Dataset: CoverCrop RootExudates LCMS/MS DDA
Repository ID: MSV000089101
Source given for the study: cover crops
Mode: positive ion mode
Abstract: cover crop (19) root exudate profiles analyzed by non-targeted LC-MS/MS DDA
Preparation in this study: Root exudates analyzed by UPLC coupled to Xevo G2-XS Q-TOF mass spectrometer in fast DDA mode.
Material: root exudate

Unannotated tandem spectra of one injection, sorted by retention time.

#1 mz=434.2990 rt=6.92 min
Mass	rel. int.
83.0536	13.7
107.0855	18.8
112.1107	28.0
112.1196	23.4
121.1020	8.8
121.1095	16.1
133.1100	11.1
135.0819	13.6
135.1186	22.4
136.1202	12.2
139.0742	14.6
152.0792	24.6
159.1200	9.5
160.1212	9.9
173.1414	17.0
175.1251	9.7
175.1442	9.7
177.1241	11.6
177.1327	10.3
178.1236	10.8
186.1113	8.9
189.1655	23.0
208.1687	18.8
208.1774	18.1
217.1604	29.4
228.1857	11.1
235.1620	21.4
235.1738	35.7
252.2030	13.7
281.1035	14.1
307.2112	9.9
334.2763	100.0
335.2809	22.4
353.2156	11.7
394.1762	10.3
421.1935	9.7

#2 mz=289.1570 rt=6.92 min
Mass	rel. int.
70.0648	30.8
88.0877	17.6
98.1046	29.1
99.0505	30.8
105.0725	21.4
107.0852	18.1
115.0552	20.3
117.0714	32.5
117.0772	24.7
130.0713	17.0
135.0774	17.0
135.1178	17.6
143.0801	33.1
143.0884	25.7
146.1041	15.4
149.1017	18.7
160.1091	16.5
168.0387	20.9
169.0989	26.8
171.0801	100.0
171.0924	35.7
172.1201	23.1
174.1418	16.5
196.1304	15.9
207.1920	22.5
210.1377	31.3
221.0471	15.9
227.0936	18.7
231.1459	41.8
232.1152	18.7
232.1319	24.2
233.0614	15.4
245.2087	25.3
254.1163	16.5
259.1430	17.6
274.0647	19.8

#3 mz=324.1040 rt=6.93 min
Mass	rel. int.
83.0859	12.2
99.0335	13.9
105.0673	12.3
106.9923	13.9
110.0951	10.8
117.0755	13.4
122.9695	9.4
124.0874	12.2
135.0808	19.9
145.1019	25.3
147.9899	10.5
159.0316	9.4
168.1010	34.9
169.0956	11.4
174.0943	11.4
181.0690	100.0
182.0741	13.9
183.0392	13.4
187.9996	9.7
193.0535	9.4
196.0875	10.8
197.0532	86.4
199.0238	9.7
201.0556	14.8
209.1188	12.5
221.1362	13.9
221.1588	9.1
222.0980	15.6
224.1078	11.4
225.0397	18.7
225.0473	16.4
237.1380	9.7
244.1677	10.5
253.1119	10.5
253.1887	12.8
301.1044	9.1

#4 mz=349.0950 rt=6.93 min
Mass	rel. int.
119.0460	64.9
130.9722	9.7
131.0908	4.1
147.0104	7.8
158.9671	100.0
189.0534	4.4
191.1478	4.8
229.0494	4.2
233.0362	7.2
233.0451	12.5
257.0361	4.1
257.0475	4.6
277.1896	4.7
289.1022	6.6
289.1138	10.1
331.1865	4.2

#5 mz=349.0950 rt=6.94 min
Mass	rel. int.
71.0665	4.8
119.0426	42.6
119.0491	46.7
121.0634	9.4
124.9536	5.4
135.1284	16.1
158.9687	100.0
161.0941	6.4
162.1414	4.7
173.1348	5.4
177.1374	4.8
179.1309	4.5
189.0550	13.5
192.1163	6.0
207.0411	10.4
210.1285	6.0
215.1483	6.8
219.1367	5.5
222.1138	8.1
229.0434	8.8
233.0392	14.9
234.0382	5.1
250.1484	4.5
256.2664	13.8
257.0385	10.7
267.1239	10.1
269.1637	6.7
277.1502	7.0
289.1061	15.7
289.1347	8.1
291.1476	8.7
291.1650	6.6
305.1908	10.7
331.2009	4.4
332.2089	11.8
332.2287	5.8

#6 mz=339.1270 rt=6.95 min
Mass	rel. int.
83.0501	29.0
93.0714	37.4
107.0498	28.0
109.1004	62.5
123.0804	38.3
124.0524	29.9
125.0944	40.2
128.1151	49.5
145.1016	35.5
146.1180	100.0
171.1139	28.0
172.1168	30.8
172.1567	29.0
176.1363	35.9
176.1451	99.7
180.1066	41.1
183.1159	29.0
191.1455	30.8
199.0251	43.9
205.1036	32.7
209.0843	29.0
209.1122	33.6
216.8942	52.3
237.1163	28.0
241.0933	28.0
249.1339	46.7
251.1073	59.8
251.1272	38.3
254.1098	29.0
265.1315	33.9
268.1533	58.9
281.1654	33.6
299.1962	56.1
306.1835	29.9
321.2462	36.4
322.2152	42.1

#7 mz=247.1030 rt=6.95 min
Mass	rel. int.
103.0596	23.9
105.0673	100.0
105.0766	36.0
107.0625	23.3
107.0860	47.8
120.0800	26.7
124.0897	51.7
128.0557	29.4
129.0749	36.5
131.0486	27.0
135.0836	41.1
135.0985	32.2
141.0716	30.6
142.0796	38.3
144.0775	38.9
145.0634	31.1
145.1037	42.2
145.8512	27.8
147.0918	58.9
147.1203	23.2
149.0600	44.4
152.1099	25.6
173.0975	32.2
173.1313	36.7
177.1095	22.8
183.1145	25.0
183.1286	25.6
186.0229	30.0
188.1342	27.2
189.0567	23.3
190.0511	22.8
205.0900	38.9
211.1550	28.3
214.0997	24.4
233.0892	42.2
233.1183	56.2

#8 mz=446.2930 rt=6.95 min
Mass	rel. int.
154.1235	7.2
168.1399	36.8
207.0667	5.4
251.1403	9.1
264.1986	20.2
282.2061	100.0
283.2000	6.9
283.2150	8.1
318.2485	5.6

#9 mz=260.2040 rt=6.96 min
Mass	rel. int.
93.0727	40.9
117.0660	34.9
119.0850	38.2
133.1001	37.6
135.1159	77.2
145.0980	38.6
146.0943	40.1
146.1031	52.2
148.1170	33.5
149.0660	48.3
159.1251	34.2
160.1124	40.3
161.1207	34.2
162.0870	41.9
174.1313	66.4
175.1224	40.3
176.1472	55.0
188.1454	100.0
189.1539	34.2
190.1593	49.7
191.0773	57.4
191.1745	36.2
202.0655	67.1
202.1635	77.2
203.0861	62.6
203.1675	87.2
204.0846	77.2
216.1750	83.9
230.0991	49.7
230.1920	39.8
231.1090	43.6
237.1200	37.6
245.1228	93.2
246.1123	36.1
246.1233	33.9
246.2243	33.6

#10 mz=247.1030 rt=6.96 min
Mass	rel. int.
105.0717	100.0
109.1099	22.0
117.0772	40.9
121.1034	22.2
124.0869	45.7
125.0185	39.5
129.0702	23.5
130.0738	22.6
131.0469	46.9
132.0528	24.1
137.0950	41.4
137.1053	30.9
139.0760	36.4
140.0563	27.4
142.0843	37.6
143.0827	28.4
145.1022	66.3
146.0737	30.9
149.0344	32.1
149.1289	21.0
153.0776	50.0
154.0683	25.9
157.1026	23.5
158.1212	31.5
159.1156	24.1
161.0909	26.5
163.0625	28.4
175.0975	27.1
179.0796	30.2
191.0832	25.9
205.0941	24.7
215.0799	27.8
229.1231	22.8
232.1026	23.5
233.0998	49.4
233.1217	48.2

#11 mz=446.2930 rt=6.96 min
Mass	rel. int.
97.0663	4.9
100.1120	7.6
154.1233	10.3
168.1380	38.5
203.1066	4.2
207.0647	17.3
264.1717	5.9
264.1989	32.8
265.1204	4.3
265.2062	5.9
274.2252	5.2
281.1866	4.0
282.2054	100.0
283.2103	26.4
358.1872	6.5
385.2025	5.3
402.6828	4.7
410.3285	4.0
446.2968	13.6

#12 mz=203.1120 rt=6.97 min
Mass	rel. int.
55.0555	6.0
79.0561	5.3
83.0502	100.0
91.0560	9.1
105.0705	11.4
117.0694	4.9
119.0869	6.3
128.0605	8.6
129.0719	8.5
131.0860	4.7
133.1001	4.0
141.0733	5.5
142.0812	8.1
143.0852	6.5
157.1051	4.6

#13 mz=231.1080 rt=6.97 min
Mass	rel. int.
77.0393	12.6
79.0575	28.7
83.0532	42.4
91.0559	72.8
93.0734	18.5
105.0716	83.3
107.0906	12.7
109.0673	11.9
115.0581	21.3
117.0705	30.8
119.0863	100.0
127.0597	16.0
128.0634	75.1
129.0702	65.0
130.0809	20.5
131.0840	25.8
131.0910	25.6
133.1035	47.5
142.0777	57.4
142.0914	11.5
143.0864	86.9
144.1022	12.4
145.1015	13.0
147.0807	22.2
147.0904	12.0
155.0829	13.7
156.0901	16.6
157.1004	51.3
161.0600	15.5
161.0974	19.0
161.1328	50.4
161.1414	18.5
169.1017	21.4
170.1109	24.0
175.0769	55.4
176.0803	17.9

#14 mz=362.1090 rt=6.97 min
Mass	rel. int.
95.0901	4.1
97.0692	5.6
100.1125	5.0
119.0919	5.1
129.0707	5.3
153.0852	7.1
154.0480	4.8
170.0239	5.9
180.1438	4.4
181.1060	6.4
183.1186	5.1
198.0198	100.0
199.0245	75.1
217.1213	4.1
219.0864	4.8
219.1343	4.0
227.0759	5.1
235.1013	5.0
263.1065	4.8
272.1079	4.1
305.1680	5.0
317.1956	8.6
345.2062	11.0

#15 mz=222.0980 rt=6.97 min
Mass	rel. int.
165.0701	10.2
166.0763	6.0
167.0849	8.5
190.0783	5.6
192.0794	6.6
206.0934	15.4
206.1067	8.2
207.1043	100.0
207.1138	23.8
208.1090	10.9
220.1062	5.8

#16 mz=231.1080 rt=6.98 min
Mass	rel. int.
77.0396	10.6
79.0554	18.6
83.0484	21.4
91.0552	100.0
93.0706	18.7
105.0703	82.4
107.0502	13.0
107.0864	22.7
109.0645	18.9
115.0552	21.4
117.0727	21.7
119.0862	99.7
120.0908	9.2
127.0522	9.3
128.0637	62.4
129.0644	11.9
129.0700	39.6
130.0750	14.6
131.0852	38.5
133.1019	38.8
141.0719	27.6
142.0784	42.5
143.0854	76.2
144.0932	10.4
145.1019	25.8
146.1032	10.3
147.0821	48.7
147.1184	10.5
155.0829	9.1
157.1012	28.1
161.0609	10.2
161.1335	42.1
165.0734	14.9
170.1086	20.1
175.0764	32.0
201.0955	10.4

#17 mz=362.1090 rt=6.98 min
Mass	rel. int.
79.0565	8.2
105.0703	6.1
110.0574	5.0
117.0719	5.0
121.0689	4.8
146.1009	5.1
147.0462	5.1
156.1797	4.7
159.0880	11.1
159.1151	5.6
160.0863	6.4
160.0999	5.3
161.0902	4.7
163.0719	4.8
188.1108	11.4
192.1035	7.4
197.1782	6.8
198.0118	38.6
198.0228	67.9
199.0254	100.0
200.0331	9.8
200.1550	4.8
205.0982	7.9
232.1076	6.6
233.1519	8.8
242.1564	7.1
256.0636	7.3
263.1545	6.5
264.1145	7.2
276.8895	4.8
302.2141	5.8
305.1779	5.8
316.2045	5.8
319.2061	5.6
321.1713	10.6
344.2168	6.8

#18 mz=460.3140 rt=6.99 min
Mass	rel. int.
93.0707	7.6
93.0783	5.6
112.1117	5.2
121.1082	8.2
131.0878	17.8
133.0872	6.1
138.1280	7.8
149.0942	14.8
154.0908	5.2
154.1258	9.1
154.1339	6.2
180.1385	21.0
187.1077	6.3
205.1759	5.3
252.2408	6.2
261.1261	7.1
265.1092	11.5
274.2246	9.1
277.1079	6.9
278.1734	5.6
278.2089	23.5
279.2300	8.2
296.1911	10.6
296.2216	100.0
296.2384	25.2
297.1988	6.3
297.2289	18.4
308.2688	8.0
326.1606	5.7
342.2164	5.9
388.1982	6.1
407.2554	6.3
442.3304	23.1
442.3438	6.0
443.2314	5.6
443.3365	10.4

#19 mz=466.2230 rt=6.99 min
Mass	rel. int.
96.0853	24.3
105.0686	23.2
117.0775	32.2
162.0923	34.6
164.1052	25.8
165.0876	45.4
166.0909	34.3
201.0899	22.7
231.1435	21.1
235.1316	23.7
239.0917	35.3
245.1145	33.8
257.0963	30.1
259.1579	26.4
264.1939	40.1
275.1664	23.2
279.0941	22.7
301.1889	22.7
302.1796	100.0
302.2158	77.0
303.1717	22.2
345.3728	32.2
349.1758	33.8
365.1569	21.6
366.1383	25.3
367.1381	31.7
414.1369	31.7
425.1909	26.4
425.2495	28.5
448.2796	29.0
449.2521	25.3
449.2735	47.5
449.3106	33.7

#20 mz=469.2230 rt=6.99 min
Mass	rel. int.
95.0940	18.3
114.0899	19.2
121.1038	31.1
131.0847	26.9
147.0896	18.7
147.1159	34.7
149.0614	23.7
156.0971	28.8
186.1346	25.1
191.1466	19.2
199.1813	99.9
216.1436	24.2
222.1442	30.6
224.2384	23.8
228.1663	19.6
245.1110	24.2
272.0420	18.7
288.1758	23.3
291.1279	18.7
298.2280	21.0
299.1401	18.3
304.2441	23.9
305.2380	26.2
306.2021	100.0
306.2241	91.2
309.1624	18.3
326.2829	25.1
347.1591	18.7
363.3210	18.7
371.0806	39.3
414.2809	21.9
429.1730	21.0
444.3140	19.6
451.1995	25.1

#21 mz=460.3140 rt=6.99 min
Mass	rel. int.
93.0710	12.2
106.0803	12.3
121.0717	11.8
121.0996	12.5
131.0844	9.7
142.1221	10.8
149.0966	25.3
150.1013	17.7
151.1197	9.9
153.0923	16.5
154.1354	10.1
180.1439	29.8
188.0859	9.5
200.1308	13.7
236.1017	9.9
242.2151	14.4
265.1051	14.9
273.1162	10.1
273.1940	18.9
278.2003	15.8
278.2137	75.0
279.2171	16.0
285.0974	9.7
290.1377	12.3
296.1901	18.6
296.2174	100.0
296.2341	72.5
297.2315	12.2
300.1749	9.9
347.1305	12.7
359.2171	9.5
442.3253	22.7
442.3459	11.3
443.1935	13.5
443.3325	19.3
460.3139	18.6

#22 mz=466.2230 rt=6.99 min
Mass	rel. int.
98.0677	17.0
99.0413	17.3
109.0686	27.0
121.1031	24.2
136.0659	16.6
161.0996	17.4
162.0916	50.0
195.1010	28.5
217.1302	19.0
221.1249	20.6
229.0925	17.8
232.1429	21.0
239.1369	19.0
258.1895	21.8
262.1313	22.2
266.1198	20.2
284.1998	30.5
302.1501	28.9
302.1713	48.6
302.1897	34.8
302.2108	68.4
303.1931	31.7
311.1591	16.2
314.1292	18.8
322.1502	17.4
331.2136	17.4
349.1763	16.3
361.2012	18.2
381.0558	16.3
385.6732	24.6
392.1250	32.1
394.2154	17.4
422.3014	17.0
426.2131	19.8
448.2755	30.1
466.2181	100.0

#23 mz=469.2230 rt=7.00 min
Mass	rel. int.
93.0659	19.3
99.0451	22.0
121.0634	18.9
133.1012	16.9
143.0914	17.7
149.0242	25.3
152.1205	17.3
176.0799	20.9
187.0808	17.3
199.1037	15.7
207.1009	20.1
219.0663	25.7
225.1154	18.1
248.1665	18.9
260.1982	25.7
262.1603	15.6
284.8810	18.5
288.1976	16.5
304.2198	36.9
304.2374	53.4
305.2260	30.0
305.2392	39.8
306.1621	15.6
306.2065	100.0
306.2521	16.0
307.2606	30.5
309.1923	38.1
311.1384	31.7
316.1467	18.1
370.2556	16.9
389.1386	26.5
429.1723	18.9
433.1964	41.5
434.2872	29.7
452.2302	22.5
452.3265	23.7

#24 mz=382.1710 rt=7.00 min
Mass	rel. int.
326.1727	100.0
327.1760	13.7
338.2103	17.6

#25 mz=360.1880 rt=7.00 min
Mass	rel. int.
96.0446	4.4
124.0760	100.0
125.0789	4.2
152.1073	31.7
180.1023	31.2
206.1545	28.7
222.1134	11.9
234.1863	23.6
250.1450	9.9
260.1287	4.6
262.1820	17.4
278.1396	77.5
279.1440	10.0
304.1931	4.6
332.2214	5.3

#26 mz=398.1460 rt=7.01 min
Mass	rel. int.
81.0716	34.3
107.0887	29.8
109.0651	40.4
114.0915	38.6
128.1086	44.7
138.1304	30.7
140.1113	29.0
143.0797	37.7
145.1071	31.6
146.1066	34.2
149.1031	60.5
161.1385	33.3
163.1567	27.2
168.1367	28.1
173.1380	50.0
189.0526	30.7
191.1030	43.9
191.1432	31.6
193.0853	28.1
194.1544	27.2
234.1475	51.9
234.1820	69.3
235.0817	29.8
238.1712	50.0
249.1335	63.2
253.1252	50.0
253.2019	36.8
260.1261	100.0
264.1672	32.5
283.1915	35.1
353.1978	36.8
357.1398	48.3
358.2194	40.4
380.1434	62.5
380.1546	43.0
382.2260	36.8

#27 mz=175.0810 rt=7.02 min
Mass	rel. int.
79.0534	6.3
79.0595	5.8
91.0545	26.7
103.0529	7.8
105.0709	89.9
106.0733	12.0
115.0520	12.3
116.0608	4.7
117.0699	16.8
117.0783	5.2
119.0475	8.0
119.0831	21.2
119.0889	30.2
130.0781	7.3
133.1051	6.2
141.0681	40.5
142.0791	100.0
143.0747	5.0
143.0871	5.9
145.0639	5.6
157.1023	4.2
158.1072	4.6
160.0847	4.2

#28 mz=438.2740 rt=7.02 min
Mass	rel. int.
107.0531	7.1
110.0990	11.7
133.1024	23.0
133.1080	8.0
151.1095	16.1
151.1176	16.8
152.1174	4.2
168.1400	72.0
274.1820	100.0
275.1849	16.5

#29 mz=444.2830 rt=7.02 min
Mass	rel. int.
280.1913	100.0
280.2328	6.2
281.1936	13.0

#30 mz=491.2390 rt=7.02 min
Mass	rel. int.
121.1062	30.4
149.0961	34.8
205.0828	45.9
210.0167	34.1
210.1498	39.3
213.1265	57.1
227.1832	38.5
228.1916	42.2
238.0898	55.6
249.1087	31.9
256.0588	31.9
264.1252	45.9
288.1334	60.0
293.1898	31.9
295.1206	35.6
295.1581	40.0
297.1089	32.6
309.1365	31.1
327.1846	34.8
328.2506	66.7
357.2171	31.9
359.1829	35.6
375.1838	31.1
399.1301	42.2
410.1671	31.9
423.6877	36.3
443.1916	47.4
446.1909	31.9
447.2682	43.7
450.1181	49.6
450.2037	54.1
451.1781	100.0
451.2427	32.6
472.2137	36.3
473.2239	32.6
474.2202	34.1

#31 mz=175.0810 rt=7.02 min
Mass	rel. int.
55.0592	4.8
77.0393	6.6
91.0558	30.9
103.0526	14.3
103.0629	4.6
104.0526	4.8
105.0703	100.0
106.0714	5.6
115.0508	10.5
115.0584	13.5
116.0618	6.2
117.0718	4.3
119.0820	17.2
119.0888	42.0
120.0906	5.6
128.0633	8.7
129.0669	4.2
129.0761	11.5
131.0494	6.8
131.0607	4.3
131.0887	8.1
141.0680	21.9
141.0747	16.9
141.0824	15.2
142.0787	97.5
143.0773	5.8
143.0877	7.8
145.0684	6.5
145.0772	4.4
147.1165	8.5
157.0951	12.3
157.1065	13.3
160.0872	4.9

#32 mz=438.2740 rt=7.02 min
Mass	rel. int.
93.0685	9.1
107.0513	12.1
110.0977	7.0
133.0997	18.2
133.1086	7.6
134.1059	5.8
151.1133	17.2
168.1395	100.0
169.1386	4.9
250.1889	4.4
274.1795	90.2
275.1870	8.8
333.1425	6.0
380.1668	5.2

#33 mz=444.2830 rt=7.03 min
Mass	rel. int.
141.0585	4.3
155.0676	7.3
280.1922	100.0
281.1957	12.9
354.1820	6.6

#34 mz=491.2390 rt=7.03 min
Mass	rel. int.
114.0950	35.8
135.1164	38.2
145.1073	34.1
149.1016	42.9
152.1125	35.9
153.1054	43.9
154.1192	32.5
207.0673	47.2
207.1024	38.2
209.1130	55.3
217.0743	32.5
251.0934	47.7
264.0604	47.9
266.1017	43.9
275.1088	30.9
282.2431	38.5
288.2442	39.0
295.1833	31.7
297.1471	95.9
309.2852	50.4
310.1689	57.7
319.1080	31.7
326.2437	40.6
327.1509	70.7
327.2021	46.3
328.1653	47.6
328.2196	100.0
328.2436	34.9
366.1749	53.7
367.1550	36.6
375.1797	32.5
378.1916	36.6
391.6904	47.2
392.1765	50.4
422.2365	31.7
474.2599	31.7

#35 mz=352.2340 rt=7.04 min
Mass	rel. int.
106.0657	19.6
121.1022	7.5
131.0870	15.1
149.0976	10.1
188.1439	100.0
189.1471	9.1

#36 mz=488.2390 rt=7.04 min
Mass	rel. int.
81.0768	9.0
99.0458	9.0
127.0769	7.3
133.0662	8.5
136.1084	8.8
139.0752	11.1
149.0976	13.6
165.0936	9.8
167.0507	15.0
171.1249	7.7
183.0717	8.3
207.0688	16.3
215.1760	9.3
219.1501	10.5
223.0933	7.3
225.1156	12.5
234.1106	11.5
239.1394	7.8
245.1753	12.8
247.1355	9.0
265.1136	12.8
271.1530	7.5
299.1021	10.0
302.1408	7.3
313.2789	7.3
317.1783	10.2
323.2172	9.5
324.1098	11.8
324.2191	100.0
350.1879	7.7
419.2000	9.7
444.2521	7.8
446.3377	13.3
447.2287	10.3
448.2401	7.5
453.2435	13.0

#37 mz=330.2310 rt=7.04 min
Mass	rel. int.
116.0709	100.0
270.2430	77.8
271.2466	12.3

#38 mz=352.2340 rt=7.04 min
Mass	rel. int.
106.0655	16.9
121.1003	7.2
131.0858	10.9
149.0975	9.1
188.1442	100.0
189.1480	8.2

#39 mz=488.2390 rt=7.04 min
Mass	rel. int.
99.0393	10.3
114.0977	11.4
123.0816	11.7
131.0841	16.6
149.0983	17.5
165.0943	11.0
180.0844	12.6
182.1180	14.6
187.0830	11.0
199.0950	21.5
200.1324	10.1
207.0609	11.9
240.1592	14.4
257.1163	11.2
258.2025	12.1
263.1309	13.5
263.1440	11.7
264.1379	10.8
265.1147	10.5
269.1206	13.2
280.1675	11.7
296.1415	19.0
296.2710	19.1
324.2186	100.0
325.2161	46.6
325.2342	12.7
363.1747	12.8
364.1776	13.0
393.2060	13.5
400.2140	11.4
415.2536	10.8
429.1893	13.7
432.9792	12.6
447.3174	19.7
470.2413	12.6
470.2939	17.7

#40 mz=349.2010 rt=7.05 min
Mass	rel. int.
71.0606	100.0
93.0710	4.9
95.0514	12.7
105.0705	4.7
107.0914	6.7
119.0884	7.4
121.1021	11.2
135.1156	5.7
145.1032	20.3
153.1392	22.4
163.1122	34.1
267.1537	6.2
349.1976	6.2
